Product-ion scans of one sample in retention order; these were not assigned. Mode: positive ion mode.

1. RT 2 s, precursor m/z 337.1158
105.0288 = 1.00
313.2053 = 0.64
106.0371 = 0.56

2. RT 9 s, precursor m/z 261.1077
261.1098 = 1.00
230.0728 = 0.10
224.0747 = 0.09
185.9534 = 0.06
247.9397 = 0.06
177.9472 = 0.06

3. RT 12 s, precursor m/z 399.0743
399.0745 = 1.00
250.9374 = 0.32
234.9629 = 0.30
232.9265 = 0.24
348.9433 = 0.18
158.9249 = 0.14
371.0798 = 0.13
389.0961 = 0.13
235.9587 = 0.10
214.9194 = 0.09
218.9837 = 0.09
160.9918 = 0.09
216.9500 = 0.08
179.0020 = 0.08
267.0558 = 0.08
348.3774 = 0.08
362.8882 = 0.07
369.4059 = 0.07
373.9424 = 0.07
105.0382 = 0.07
255.9496 = 0.07
372.0807 = 0.07
182.9708 = 0.06
215.0237 = 0.06
287.9391 = 0.06
386.4728 = 0.06
269.0432 = 0.06
388.9606 = 0.06

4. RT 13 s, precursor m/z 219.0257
219.0265 = 1.00
200.0423 = 0.27
191.0375 = 0.17
155.9967 = 0.08
182.0332 = 0.07
209.0445 = 0.06
177.0055 = 0.06
168.0031 = 0.06
208.0394 = 0.04
128.9991 = 0.03
150.0154 = 0.03
207.0176 = 0.03
186.0100 = 0.03
90.9704 = 0.03
162.0002 = 0.02
184.0145 = 0.02
119.0147 = 0.02
201.0401 = 0.02
198.0184 = 0.02
155.0281 = 0.02
122.0094 = 0.02
195.0492 = 0.02
189.0106 = 0.02
199.0681 = 0.02
147.0108 = 0.02
160.0082 = 0.02
125.9891 = 0.02
205.9673 = 0.02

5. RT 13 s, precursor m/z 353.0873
272.0649 = 1.00
353.0904 = 0.55
264.0776 = 0.30
200.0431 = 0.30
242.0555 = 0.17
219.0305 = 0.14
263.0603 = 0.14
273.0793 = 0.10
183.0500 = 0.10
281.0721 = 0.09
145.0446 = 0.09
220.0406 = 0.09
305.0671 = 0.07
234.0638 = 0.07
211.0217 = 0.07
203.0465 = 0.06
323.0851 = 0.06
191.0389 = 0.06
213.0414 = 0.05
213.9795 = 0.04
270.0880 = 0.04
189.0087 = 0.04
309.0545 = 0.04
140.0117 = 0.04
231.9960 = 0.04
300.0349 = 0.04
178.0215 = 0.04
246.0650 = 0.04

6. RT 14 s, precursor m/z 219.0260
219.0257 = 1.00
200.0440 = 0.25
209.0473 = 0.14
191.0380 = 0.08
85.0264 = 0.04
177.0085 = 0.04
158.9972 = 0.03
176.0509 = 0.03
134.0172 = 0.03
146.0199 = 0.03
161.0286 = 0.02
179.0456 = 0.02
170.0363 = 0.02
175.1384 = 0.02
162.0436 = 0.02
184.0249 = 0.02
203.9848 = 0.01
217.1127 = 0.01
143.0094 = 0.01
172.0947 = 0.01
200.1178 = 0.01
129.1026 = 0.01
139.0839 = 0.01
183.0086 = 0.01
201.0107 = 0.01
208.0261 = 0.01
174.0141 = 0.01
203.1508 = 0.01

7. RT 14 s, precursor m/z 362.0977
203.0504 = 1.00
185.0408 = 0.57
273.0822 = 0.56
272.0664 = 0.43
192.0532 = 0.37
281.0706 = 0.32
145.0482 = 0.24
263.0621 = 0.24
264.0729 = 0.20
200.0456 = 0.18
191.0371 = 0.18
183.0495 = 0.18
127.0332 = 0.13
85.0252 = 0.11
201.0570 = 0.10
209.0485 = 0.10
163.0566 = 0.09
275.0625 = 0.09
279.0367 = 0.07
293.0728 = 0.07
233.0527 = 0.07
204.0437 = 0.06
242.0509 = 0.06
274.0768 = 0.06
294.0707 = 0.05
245.0529 = 0.05
265.0652 = 0.05
221.0558 = 0.05

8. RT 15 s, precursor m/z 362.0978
203.0514 = 1.00
273.0841 = 0.51
185.0415 = 0.30
192.0531 = 0.28
272.0615 = 0.23
281.0701 = 0.22
145.0493 = 0.19
200.0461 = 0.17
263.0605 = 0.14
183.0479 = 0.14
127.0376 = 0.11
163.0612 = 0.11
85.0246 = 0.09
274.0806 = 0.09
264.0659 = 0.07
191.0421 = 0.07
182.0802 = 0.07
146.0476 = 0.05
290.0728 = 0.05
201.0597 = 0.04
87.0399 = 0.04
182.0224 = 0.04
138.0333 = 0.04
233.0789 = 0.04
147.0375 = 0.04
221.0503 = 0.04
275.0640 = 0.04
245.0524 = 0.04

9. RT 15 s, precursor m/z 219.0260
219.0264 = 1.00
174.1133 = 0.13
200.0406 = 0.13
201.0871 = 0.12
176.1096 = 0.11
135.0288 = 0.11
97.0242 = 0.10
148.0555 = 0.10
202.0750 = 0.10
158.9918 = 0.10
203.0985 = 0.09
146.0265 = 0.09
119.0149 = 0.08
159.0742 = 0.08
105.0304 = 0.07
191.0366 = 0.07
90.0502 = 0.07
145.0466 = 0.07
85.0614 = 0.07
172.0549 = 0.07
115.0532 = 0.06
159.0521 = 0.06
177.9568 = 0.06
130.0421 = 0.06
149.9693 = 0.06
163.0173 = 0.06
172.0959 = 0.06
95.0534 = 0.05

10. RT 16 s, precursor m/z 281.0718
200.0434 = 1.00
209.0492 = 0.96
192.0543 = 0.55
191.0339 = 0.52
85.0233 = 0.31
155.0261 = 0.28
281.0731 = 0.28
262.1326 = 0.26
219.0227 = 0.25
193.0308 = 0.23
183.0496 = 0.22
145.0458 = 0.21
237.0225 = 0.19
189.0027 = 0.17
216.1278 = 0.17
161.0254 = 0.16
164.0352 = 0.15
128.9845 = 0.14
158.9970 = 0.13
177.0031 = 0.11
192.0808 = 0.11
181.0257 = 0.11
203.0510 = 0.11
170.9868 = 0.11
201.0681 = 0.10
201.0471 = 0.10
279.0364 = 0.10
208.9757 = 0.09

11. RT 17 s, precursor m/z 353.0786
272.0662 = 1.00
145.0460 = 0.38
264.0830 = 0.23
191.0406 = 0.19
273.0772 = 0.19
200.0446 = 0.19
287.0691 = 0.16
242.0728 = 0.13
281.0751 = 0.13
171.0361 = 0.12
248.9640 = 0.12
291.0148 = 0.12
183.0502 = 0.11
215.0317 = 0.11
254.0566 = 0.11
182.0325 = 0.10
240.0391 = 0.10
88.0452 = 0.09
261.0188 = 0.09
263.0589 = 0.09
117.0464 = 0.09
209.0436 = 0.09
267.1317 = 0.09
272.3105 = 0.09
266.0623 = 0.08
111.0392 = 0.08
206.1069 = 0.08
207.0182 = 0.08

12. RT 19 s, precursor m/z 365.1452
203.0557 = 1.00
185.0415 = 0.64
187.0542 = 0.36
363.1039 = 0.34
216.9691 = 0.25
186.0839 = 0.21
207.0186 = 0.20
237.1094 = 0.20
248.0064 = 0.20
219.9936 = 0.19
305.0515 = 0.19
237.0586 = 0.18
258.0631 = 0.18
232.0998 = 0.18
275.0818 = 0.18
166.0473 = 0.17
227.9917 = 0.17
231.0507 = 0.17
246.0026 = 0.17
260.9998 = 0.17
284.0563 = 0.17
127.0335 = 0.16
171.9176 = 0.16
232.0738 = 0.16
106.0471 = 0.15
170.0406 = 0.15
205.0564 = 0.15
246.2254 = 0.15

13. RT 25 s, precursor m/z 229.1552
229.1537 = 1.00
149.0581 = 0.19
204.9657 = 0.05
142.0850 = 0.04
184.0668 = 0.03
84.0403 = 0.03
170.0807 = 0.03
124.0686 = 0.03
168.0122 = 0.02
209.0254 = 0.02
226.0621 = 0.02
163.9341 = 0.02
210.0168 = 0.02
176.0618 = 0.02
203.0642 = 0.02
154.0996 = 0.02
210.1296 = 0.02
168.0595 = 0.02
158.0355 = 0.02
168.9988 = 0.02
180.9961 = 0.02
205.0235 = 0.02
129.0474 = 0.02
205.9865 = 0.02
158.9990 = 0.02
211.0975 = 0.01
131.9714 = 0.01
151.0304 = 0.01

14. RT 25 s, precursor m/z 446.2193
132.0996 = 1.00
86.0904 = 0.23
354.7230 = 0.15
152.0478 = 0.13
135.1170 = 0.11
337.1167 = 0.11
201.1028 = 0.10
87.0938 = 0.10
233.0742 = 0.10
133.0962 = 0.09
276.0418 = 0.09
222.0388 = 0.09
295.0475 = 0.09
350.1273 = 0.09
265.0234 = 0.08
354.0856 = 0.08
343.0028 = 0.07
317.0002 = 0.07
134.0383 = 0.07
149.0610 = 0.07
279.0100 = 0.07
358.0979 = 0.07
378.1556 = 0.07
399.1148 = 0.07
132.0331 = 0.06
179.0709 = 0.06
234.0786 = 0.06
324.0820 = 0.06

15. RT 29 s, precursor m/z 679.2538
365.1335 = 1.00
337.1011 = 0.68
366.1400 = 0.55
338.1200 = 0.12
232.9544 = 0.10
283.1759 = 0.08
588.1395 = 0.08
341.0331 = 0.08
382.8348 = 0.08
424.1025 = 0.08
489.0230 = 0.08
370.8311 = 0.07
339.1073 = 0.07
502.5521 = 0.07
598.0415 = 0.07
421.1233 = 0.07
296.0534 = 0.06
551.8655 = 0.06
522.9381 = 0.06
308.0697 = 0.05
311.2622 = 0.05
475.5308 = 0.05
367.1777 = 0.05
283.0399 = 0.04
462.5196 = 0.04

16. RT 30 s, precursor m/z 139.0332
139.0348 = 1.00
121.0355 = 0.12
97.0606 = 0.09
136.0069 = 0.09
111.0031 = 0.05

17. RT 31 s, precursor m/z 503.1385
503.1353 = 1.00
341.0856 = 0.26
366.0929 = 0.11
415.9190 = 0.10
441.2499 = 0.10
311.0405 = 0.09
473.1431 = 0.09
301.0407 = 0.08
271.0602 = 0.08
178.0262 = 0.07
183.9784 = 0.07
387.0934 = 0.07
84.0504 = 0.07
262.1157 = 0.07
349.1195 = 0.07
325.0864 = 0.07
371.0342 = 0.07
396.0122 = 0.07
442.9441 = 0.07
443.0830 = 0.07
175.0729 = 0.06
317.1253 = 0.06
399.0820 = 0.06
501.1367 = 0.06
338.0979 = 0.06
398.9336 = 0.06
181.0479 = 0.06
400.1041 = 0.06

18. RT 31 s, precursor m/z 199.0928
199.0945 = 1.00
173.0108 = 0.15
153.0508 = 0.14
140.0355 = 0.13
191.0330 = 0.13
142.9607 = 0.12
176.0513 = 0.11
169.0532 = 0.11
111.0825 = 0.09
153.0291 = 0.09
152.0797 = 0.08
183.1005 = 0.08
133.0468 = 0.07
163.0613 = 0.07
166.0716 = 0.07
175.9664 = 0.07
180.0608 = 0.07
181.0190 = 0.07
195.0132 = 0.07
175.0072 = 0.07
155.0524 = 0.07
181.0613 = 0.06
100.0437 = 0.05
154.9992 = 0.05
191.0075 = 0.05

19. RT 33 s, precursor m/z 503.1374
503.1372 = 1.00
341.0838 = 0.21
342.0916 = 0.08
325.0948 = 0.05
287.0009 = 0.05
385.0836 = 0.05
399.0794 = 0.05
397.0018 = 0.04
414.0668 = 0.04
500.2074 = 0.04
161.0150 = 0.04
353.0065 = 0.04
399.9340 = 0.04
431.0064 = 0.04
154.9903 = 0.04
163.0574 = 0.04
429.9328 = 0.04
145.0078 = 0.04
227.0069 = 0.04
142.9423 = 0.04
315.1093 = 0.04
350.1740 = 0.04
444.5029 = 0.04
215.0778 = 0.03
233.0722 = 0.03
285.1432 = 0.03
256.0029 = 0.03
265.0709 = 0.03

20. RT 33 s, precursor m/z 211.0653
149.0577 = 1.00
105.0291 = 0.26
150.0589 = 0.09
172.9666 = 0.09
164.0043 = 0.08
168.9775 = 0.08
126.0612 = 0.07
154.0100 = 0.07
175.0570 = 0.07
84.9542 = 0.06
160.9879 = 0.06
99.0403 = 0.06
189.0042 = 0.06
119.0835 = 0.05
157.9757 = 0.05
183.0308 = 0.05
100.9657 = 0.05

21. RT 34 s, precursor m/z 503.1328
503.1371 = 1.00
341.0823 = 0.42
337.1052 = 0.14
199.9899 = 0.08
178.0311 = 0.07
203.0613 = 0.07
364.9400 = 0.07
388.9856 = 0.07
418.0876 = 0.07
486.1508 = 0.07
328.0744 = 0.07
434.1509 = 0.06
284.9782 = 0.06
293.1670 = 0.06
400.0818 = 0.06
433.0785 = 0.06
179.0214 = 0.06
199.0197 = 0.06
246.9851 = 0.06
281.9844 = 0.06
177.0141 = 0.05
311.0711 = 0.05
341.1362 = 0.05
293.8531 = 0.05
338.1217 = 0.05
185.0303 = 0.05
321.0832 = 0.05
332.9810 = 0.05

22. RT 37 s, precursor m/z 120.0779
120.0783 = 1.00
78.9812 = 0.04
93.0641 = 0.04

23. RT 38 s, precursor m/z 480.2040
166.0846 = 1.00
337.1070 = 0.28
120.0766 = 0.17
324.9906 = 0.14
338.1048 = 0.12
409.2983 = 0.09
393.8576 = 0.09
380.9565 = 0.08
293.0023 = 0.07
237.0242 = 0.07
420.0323 = 0.07
218.0224 = 0.07
175.0266 = 0.07
379.9257 = 0.07
241.0235 = 0.06
247.9174 = 0.06
303.1068 = 0.06
337.1425 = 0.06
338.0039 = 0.06
136.0721 = 0.06
409.0667 = 0.06
167.0885 = 0.05
244.1000 = 0.05
306.9421 = 0.05
419.9605 = 0.05
283.9858 = 0.05
359.0652 = 0.05
434.1556 = 0.05

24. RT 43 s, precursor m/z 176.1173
176.1173 = 1.00
159.0767 = 0.12
157.0830 = 0.10
164.0281 = 0.10
156.9583 = 0.10
128.0202 = 0.09
132.0683 = 0.09
111.0781 = 0.08
157.9677 = 0.08
129.0118 = 0.07
145.0278 = 0.07

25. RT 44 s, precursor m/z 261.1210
239.0574 = 1.00
203.0918 = 0.94
243.1290 = 0.87
181.9849 = 0.81
259.1516 = 0.81
188.0862 = 0.77
205.0346 = 0.77
215.0486 = 0.74
236.9172 = 0.74
236.9918 = 0.74
161.0898 = 0.71
129.0590 = 0.68
214.9773 = 0.65
185.9567 = 0.52
213.9684 = 0.52

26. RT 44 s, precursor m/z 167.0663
167.0639 = 1.00
84.9569 = 0.25
143.9932 = 0.08
162.0033 = 0.08
105.0314 = 0.08
120.0733 = 0.08
121.0497 = 0.08
109.0602 = 0.06
148.9378 = 0.06
154.9949 = 0.05
164.0316 = 0.05
120.0914 = 0.05
102.9581 = 0.04

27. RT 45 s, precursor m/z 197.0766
197.0766 = 1.00
137.0576 = 0.12
189.0446 = 0.12
143.0672 = 0.11
180.1035 = 0.10
152.0695 = 0.10
156.9639 = 0.09
174.0891 = 0.09
139.0703 = 0.08
130.0287 = 0.07
135.0708 = 0.06
139.1730 = 0.05
174.9687 = 0.05

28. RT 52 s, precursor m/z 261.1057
171.9871 = 1.00
214.1308 = 1.00
217.1381 = 0.85
142.9359 = 0.83
231.0806 = 0.75
258.0777 = 0.75
215.9638 = 0.73
219.0701 = 0.73
225.1424 = 0.68
253.0029 = 0.68
117.0240 = 0.65
195.9409 = 0.60
123.0330 = 0.57
183.9830 = 0.57
234.9512 = 0.57
154.0910 = 0.50
184.1178 = 0.48
239.0336 = 0.40

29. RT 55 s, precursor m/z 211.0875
149.0578 = 1.00
211.0907 = 0.42
105.0294 = 0.13
149.0367 = 0.07
148.9845 = 0.07
177.0920 = 0.06
112.0225 = 0.06
115.9961 = 0.05
106.0293 = 0.05
133.0819 = 0.05
179.0680 = 0.04

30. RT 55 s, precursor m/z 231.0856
231.0838 = 1.00
200.0652 = 0.37
203.9372 = 0.24
99.0788 = 0.22
215.0201 = 0.21
170.0887 = 0.18
144.9556 = 0.17
146.9580 = 0.17

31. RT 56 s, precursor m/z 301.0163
221.0581 = 1.00
186.0920 = 0.26
222.0618 = 0.20
223.0529 = 0.13
301.0167 = 0.11
227.0301 = 0.06
123.0401 = 0.06
166.9590 = 0.06
195.0509 = 0.06
86.0541 = 0.06
195.0827 = 0.06
229.0706 = 0.06
299.1280 = 0.06
239.2367 = 0.05
250.9998 = 0.05
299.0145 = 0.05
190.9934 = 0.05
204.0336 = 0.05
214.1356 = 0.05
222.0202 = 0.05
289.0629 = 0.05
201.1104 = 0.05
224.9229 = 0.05
151.0315 = 0.04
185.0770 = 0.04
219.0254 = 0.04
220.0460 = 0.04
239.0880 = 0.04

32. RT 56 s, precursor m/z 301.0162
221.0581 = 1.00
223.0556 = 0.25
222.0617 = 0.13
157.0828 = 0.12
186.0860 = 0.11
185.0770 = 0.08
187.0934 = 0.06
204.0316 = 0.06
238.0905 = 0.05
222.1165 = 0.05
264.9818 = 0.04
254.0343 = 0.04
281.2154 = 0.04
282.1369 = 0.04
301.0143 = 0.04
267.0631 = 0.04
108.0448 = 0.03
179.1344 = 0.03
156.0664 = 0.03
169.0603 = 0.03
191.0627 = 0.03
219.0254 = 0.03
280.0666 = 0.03
205.0332 = 0.03
290.0771 = 0.03
220.7889 = 0.03
258.9921 = 0.03
269.1056 = 0.03

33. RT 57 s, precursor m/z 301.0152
221.0585 = 1.00
186.0883 = 0.19
223.0581 = 0.15
222.0621 = 0.12
301.0159 = 0.11
157.0844 = 0.06
204.0313 = 0.06
185.0832 = 0.04
205.9556 = 0.04
255.0626 = 0.04
286.0258 = 0.04
183.0662 = 0.03
253.1637 = 0.03
230.9037 = 0.03
205.0061 = 0.03
222.0312 = 0.03
271.0417 = 0.03
210.1980 = 0.02
160.0434 = 0.02
188.8701 = 0.02
283.0641 = 0.02
181.0567 = 0.02
205.0363 = 0.02

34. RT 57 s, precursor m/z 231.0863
134.0136 = 1.00
128.0273 = 0.70
224.0621 = 0.68
126.0260 = 0.66
203.0583 = 0.62
209.0651 = 0.55
95.0574 = 0.51
179.0000 = 0.51
163.0250 = 0.49
197.0079 = 0.47
144.9635 = 0.45
216.0480 = 0.36
191.0166 = 0.34

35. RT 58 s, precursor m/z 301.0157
221.0578 = 1.00
223.0582 = 0.22
301.0127 = 0.19
186.0909 = 0.17
222.0610 = 0.14
185.0827 = 0.09
157.0821 = 0.07
205.0369 = 0.05
299.1190 = 0.04
204.0307 = 0.04
184.0704 = 0.03
268.9386 = 0.03
223.1534 = 0.03
253.1701 = 0.03
230.0275 = 0.02
192.8777 = 0.02
215.0149 = 0.02
283.1368 = 0.02
286.0945 = 0.02

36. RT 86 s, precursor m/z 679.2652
365.1373 = 1.00
337.1056 = 0.49
338.1060 = 0.16
366.1455 = 0.15
335.1873 = 0.07
502.1270 = 0.06
210.0825 = 0.06
535.0900 = 0.05
436.9096 = 0.05
489.3668 = 0.05
216.8580 = 0.04
243.0952 = 0.04
615.7342 = 0.04
369.1245 = 0.04
526.9944 = 0.04
658.8795 = 0.04
334.8215 = 0.04
284.8791 = 0.03
369.1685 = 0.03
607.7930 = 0.03
626.7911 = 0.03
368.6532 = 0.03

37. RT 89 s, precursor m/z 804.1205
183.0969 = 1.00
184.1035 = 0.27
644.0118 = 0.19
578.9501 = 0.07
611.9517 = 0.06
548.8604 = 0.05
782.6888 = 0.05
337.1038 = 0.05
538.0140 = 0.05
626.0392 = 0.04
139.0347 = 0.04
572.9745 = 0.04
524.9819 = 0.03
656.9283 = 0.03
564.0546 = 0.03
649.5729 = 0.03
660.9481 = 0.03
759.9157 = 0.03
405.0290 = 0.03
448.9271 = 0.03
645.0044 = 0.03
688.8359 = 0.03
504.9543 = 0.03
513.0815 = 0.03
528.9742 = 0.03
655.2846 = 0.03
436.7671 = 0.03
542.7645 = 0.03

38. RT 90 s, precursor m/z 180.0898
180.0909 = 1.00
171.0849 = 0.93
143.1051 = 0.11
84.9547 = 0.09
142.0635 = 0.08
123.0409 = 0.07
125.0935 = 0.07
154.0576 = 0.06
173.0497 = 0.06
162.0757 = 0.05
145.0462 = 0.05
145.0746 = 0.05
128.0474 = 0.05
144.0442 = 0.05
157.9733 = 0.05
143.9351 = 0.04
103.9348 = 0.04
151.0916 = 0.04
156.9715 = 0.04

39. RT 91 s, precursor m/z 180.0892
171.0846 = 1.00
180.0902 = 0.73
144.0569 = 0.08
125.0954 = 0.08
173.0462 = 0.04
118.9418 = 0.04
161.0644 = 0.03
129.0211 = 0.03
129.9733 = 0.03
170.9597 = 0.03
83.0783 = 0.03
142.0498 = 0.03
143.1110 = 0.03
155.0343 = 0.02

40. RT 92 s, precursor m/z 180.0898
171.0839 = 1.00
180.0890 = 0.60
159.1980 = 0.06
166.0231 = 0.06
144.0596 = 0.05
157.0304 = 0.05
168.0903 = 0.05
159.0271 = 0.04
162.0763 = 0.04
143.1051 = 0.03
170.9616 = 0.03
125.0941 = 0.03
151.0262 = 0.03
105.0301 = 0.03
107.9609 = 0.02

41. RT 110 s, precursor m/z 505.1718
505.1687 = 1.00
337.1046 = 0.14
155.0828 = 0.09
347.2923 = 0.07
376.1768 = 0.07
84.9556 = 0.07
181.0899 = 0.07
410.8316 = 0.06
456.9698 = 0.06
346.9631 = 0.06
350.9462 = 0.06
383.0468 = 0.06
197.0782 = 0.06
266.0030 = 0.06
312.1024 = 0.05
413.0327 = 0.05
233.0577 = 0.05
389.1078 = 0.05
183.9505 = 0.05
246.0694 = 0.05
503.2501 = 0.05
262.8848 = 0.04
482.0110 = 0.04
496.9673 = 0.04
255.0804 = 0.04
327.9435 = 0.04
428.0360 = 0.04

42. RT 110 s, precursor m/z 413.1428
413.1435 = 1.00
411.1187 = 0.14
188.0696 = 0.11
370.1052 = 0.09
339.1703 = 0.08
251.0937 = 0.08
223.9712 = 0.07
237.0284 = 0.07
285.0637 = 0.07
246.9822 = 0.07
389.2658 = 0.06
269.0824 = 0.06
149.0563 = 0.06
225.1037 = 0.06
277.8471 = 0.06
382.1335 = 0.06
181.0453 = 0.06
321.2095 = 0.06
235.0535 = 0.05
239.0750 = 0.05
296.8744 = 0.05
343.0212 = 0.05
93.0703 = 0.05
267.1287 = 0.04

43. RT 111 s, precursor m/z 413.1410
413.1439 = 1.00
149.0411 = 0.17
225.1097 = 0.15
250.0821 = 0.14
184.1005 = 0.11
141.0853 = 0.10
325.1532 = 0.09
351.1823 = 0.09
388.2879 = 0.09
181.0786 = 0.08
233.0788 = 0.08
327.0829 = 0.08
371.0790 = 0.08
182.9707 = 0.07
321.0626 = 0.07
231.0283 = 0.07
316.0942 = 0.07
347.0046 = 0.06
387.0464 = 0.06
211.0770 = 0.05
398.0630 = 0.05
251.0027 = 0.05

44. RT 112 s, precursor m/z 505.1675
505.1682 = 1.00
337.1068 = 0.14
503.1910 = 0.12
185.0327 = 0.11
387.1635 = 0.10
429.2478 = 0.10
347.0448 = 0.09
386.0522 = 0.09
343.1037 = 0.08
399.1230 = 0.08
347.0095 = 0.08
386.8408 = 0.07
415.0870 = 0.07
412.0634 = 0.07
428.0119 = 0.07
478.6890 = 0.07
410.0391 = 0.06
331.9419 = 0.06
365.1405 = 0.06
426.7809 = 0.06
453.9446 = 0.06
264.0023 = 0.05
398.9682 = 0.05

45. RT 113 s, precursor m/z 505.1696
505.1667 = 1.00
337.1031 = 0.39
327.0832 = 0.13
336.9999 = 0.08
333.1576 = 0.08
422.0198 = 0.08
487.5437 = 0.08
195.1106 = 0.07
139.0618 = 0.07
364.9737 = 0.07
379.1115 = 0.07
233.0805 = 0.07
274.1120 = 0.06
341.2108 = 0.06
123.0410 = 0.06
410.0449 = 0.06
444.0262 = 0.06
304.1212 = 0.06
217.0477 = 0.05
313.0540 = 0.05
426.9816 = 0.05
189.0825 = 0.05
261.1093 = 0.05
339.0102 = 0.05
149.0586 = 0.05
405.1360 = 0.05
459.9297 = 0.05
444.9420 = 0.05

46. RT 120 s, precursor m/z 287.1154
287.1136 = 1.00
285.1680 = 0.13
126.0541 = 0.08
185.1883 = 0.08
219.0344 = 0.08
190.9884 = 0.07
189.0181 = 0.07
257.0652 = 0.07
167.0726 = 0.06
127.1111 = 0.06
145.0407 = 0.06
209.9809 = 0.06
87.0870 = 0.05
226.0984 = 0.05
243.0505 = 0.05
166.1200 = 0.05
210.0572 = 0.05
243.1048 = 0.05
167.0203 = 0.04
180.1390 = 0.04
245.1053 = 0.04
241.8774 = 0.04

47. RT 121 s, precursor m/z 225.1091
225.1096 = 1.00
149.0562 = 0.17
174.0828 = 0.08
99.0367 = 0.07
207.1102 = 0.06
109.0622 = 0.06
209.1538 = 0.06
178.0639 = 0.05
111.0788 = 0.05
127.9597 = 0.05
156.9807 = 0.05
207.9779 = 0.04

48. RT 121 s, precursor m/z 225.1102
225.1067 = 1.00
207.1019 = 0.11
209.1551 = 0.10
201.0947 = 0.09
154.9281 = 0.07
157.0502 = 0.07
184.9857 = 0.06
119.0712 = 0.05
149.0641 = 0.05
205.0782 = 0.05
211.0421 = 0.05
84.9560 = 0.05
161.9470 = 0.04
207.9859 = 0.04
159.9588 = 0.04

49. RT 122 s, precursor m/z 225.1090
225.1095 = 1.00
99.0465 = 0.06
154.9404 = 0.05
207.1411 = 0.05
207.1019 = 0.05
109.0965 = 0.04
159.0866 = 0.04
135.0428 = 0.04
130.9972 = 0.03
209.1452 = 0.03
149.1013 = 0.03
183.9188 = 0.03
189.1211 = 0.02

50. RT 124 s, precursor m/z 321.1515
321.1524 = 1.00
303.1443 = 0.35
304.1437 = 0.13
221.0589 = 0.06
192.0349 = 0.05
298.1577 = 0.05
99.1265 = 0.05
164.0695 = 0.04
215.0595 = 0.04
303.0796 = 0.04
282.0574 = 0.04
137.0331 = 0.04
208.0270 = 0.04
231.1345 = 0.04
259.0985 = 0.04
139.0068 = 0.03
298.9856 = 0.03
240.0295 = 0.03
319.0804 = 0.03
149.0624 = 0.03
319.1330 = 0.03
276.1280 = 0.03
319.1705 = 0.03
280.1760 = 0.03
314.0731 = 0.03

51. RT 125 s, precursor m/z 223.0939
223.0927 = 1.00
121.0936 = 0.03
207.0713 = 0.02
207.1515 = 0.02
123.0391 = 0.02
205.0788 = 0.02
189.0761 = 0.02
206.0882 = 0.02
84.0793 = 0.02
179.0699 = 0.02
99.0756 = 0.01
179.0316 = 0.01

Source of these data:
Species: Homo sapiens
Instrument: maXis
Material: skin
Clinical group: healthy
Project: DrugMetabolism
Tags: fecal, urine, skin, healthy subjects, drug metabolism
